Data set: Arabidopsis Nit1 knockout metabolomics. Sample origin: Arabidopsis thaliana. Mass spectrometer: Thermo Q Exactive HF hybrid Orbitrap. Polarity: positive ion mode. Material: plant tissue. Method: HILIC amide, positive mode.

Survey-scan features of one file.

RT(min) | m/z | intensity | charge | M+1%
0.05 | 163.133 | 2.4e6 | - | -
0.06 | 88.076 | 4.1e6 | - | -
0.11 | 146.064 | 6.3e6 | - | -
0.12 | 88.076 | 4.3e6 | - | -
0.14 | 92.037 | 1.0e6 | - | -
0.16 | 88.076 | 4.3e6 | - | -
0.16 | 163.133 | 2.3e6 | - | -
0.18 | 146.064 | 5.6e6 | - | -
0.20 | 61.040 | 1.6e6 | - | -
0.22 | 118.065 | 1.9e6 | - | -
0.23 | 61.040 | 1.6e6 | - | -
0.25 | 88.076 | 4.2e6 | - | -
0.30 | 122.097 | 8.8e5 | - | -
0.31 | 146.064 | 5.8e6 | - | -
0.31 | 88.076 | 4.2e6 | 1 | 5
0.31 | 61.040 | 1.7e6 | - | -
0.32 | 163.133 | 2.4e6 | - | -
0.34 | 92.037 | 1.0e6 | - | -
0.36 | 118.065 | 1.9e6 | - | -
0.39 | 158.027 | 4.4e6 | - | -
0.41 | 88.076 | 4.3e6 | - | -
0.41 | 61.040 | 1.7e6 | - | -
0.41 | 92.037 | 9.0e5 | - | -
0.41 | 130.050 | 2.4e6 | - | -
0.45 | 88.076 | 4.1e6 | - | -
0.45 | 61.040 | 1.4e6 | - | -
0.47 | 88.076 | 4.1e6 | - | -
0.50 | 146.064 | 5.7e6 | - | -
0.51 | 92.037 | 1.3e6 | - | -
0.53 | 146.064 | 5.4e6 | - | -
0.55 | 118.065 | 1.9e6 | - | -
0.56 | 163.133 | 2.5e6 | - | -
0.60 | 116.071 | 9.2e5 | - | -
0.60 | 146.064 | 5.9e6 | - | -
0.60 | 130.159 | 1.8e6 | - | -
0.60 | 84.045 | 8.9e5 | - | -
0.62 | 61.040 | 1.7e6 | - | -
0.66 | 158.027 | 3.7e6 | - | -
0.66 | 163.133 | 2.3e6 | - | -
0.66 | 61.040 | 1.6e6 | - | -
0.67 | 88.076 | 4.3e6 | - | -
0.69 | 146.064 | 5.6e6 | - | -
0.77 | 88.076 | 4.2e6 | - | -
0.79 | 118.065 | 2.0e6 | - | -
0.81 | 146.064 | 5.9e6 | - | -
0.86 | 158.027 | 4.9e6 | - | -
0.86 | 610.185 | 1.3e6 | 1 | 58
0.87 | 680.481 | 6.5e6 | 1 | 44
0.87 | 608.525 | 1.3e6 | 1 | 41
0.87 | 610.541 | 9.7e5 | - | -
0.88 | 518.369 | 1.7e6 | 1 | 28
0.88 | 419.316 | 9.4e5 | - | -
0.88 | 391.285 | 9.2e5 | 1 | 28
0.89 | 376.306 | 2.7e6 | 1 | 23
0.89 | 359.280 | 1.8e6 | 1 | 20
0.90 | 364.270 | 7.5e6 | 1 | 21
0.90 | 347.243 | 3.2e6 | 1 | 20
0.90 | 149.024 | 8.0e6 | 1 | 8
0.90 | 205.086 | 2.7e6 | 1 | 12
0.90 | 607.292 | 2.1e6 | 1 | 36
0.90 | 231.159 | 1.7e6 | - | -
0.90 | 317.115 | 1.6e6 | - | -
0.90 | 229.180 | 1.4e6 | - | -
0.90 | 269.248 | 1.0e6 | 1 | 18
0.91 | 227.201 | 2.1e6 | - | -
0.92 | 267.172 | 1.2e6 | - | -
0.92 | 237.185 | 9.2e5 | 1 | 16
0.93 | 160.076 | 4.9e6 | 1 | 11
0.94 | 400.130 | 1.3e6 | - | -
0.94 | 568.428 | 1.1e6 | 1 | 44
0.94 | 230.175 | 1.0e6 | - | -
0.94 | 338.342 | 6.6e6 | 1 | 23
0.94 | 244.191 | 6.4e6 | 1 | 13
0.94 | 208.170 | 2.5e6 | 1 | 9
0.94 | 95.049 | 2.0e6 | - | -
0.94 | 209.154 | 1.8e6 | 1 | 12
0.94 | 235.148 | 1.7e6 | - | -
0.94 | 871.574 | 1.7e6 | 1 | 67
0.94 | 277.129 | 1.5e6 | - | -
0.94 | 209.178 | 1.0e6 | - | -
0.94 | 181.122 | 9.7e5 | - | -
0.95 | 187.127 | 7.2e6 | - | -
0.95 | 237.069 | 4.3e6 | 1 | 11
0.95 | 211.133 | 1.7e6 | 1 | 13
0.95 | 424.283 | 1.4e6 | 1 | 24
0.95 | 247.227 | 1.3e6 | - | -
0.95 | 228.160 | 1.2e6 | - | -
0.96 | 158.154 | 5.6e6 | 1 | 8
0.96 | 192.138 | 2.3e6 | 1 | 13
0.96 | 202.144 | 2.0e6 | - | -
0.96 | 176.071 | 1.7e6 | - | -
0.96 | 223.054 | 1.5e6 | - | -
0.96 | 153.091 | 1.4e6 | 1 | 11
0.96 | 185.117 | 1.1e6 | - | -
0.96 | 172.170 | 9.5e5 | - | -
0.97 | 170.118 | 3.4e6 | - | -
0.97 | 130.065 | 3.4e6 | 1 | 10
0.97 | 144.982 | 3.1e6 | - | -
0.97 | 239.128 | 2.4e6 | 1 | 14
0.97 | 470.964 | 1.7e6 | - | -
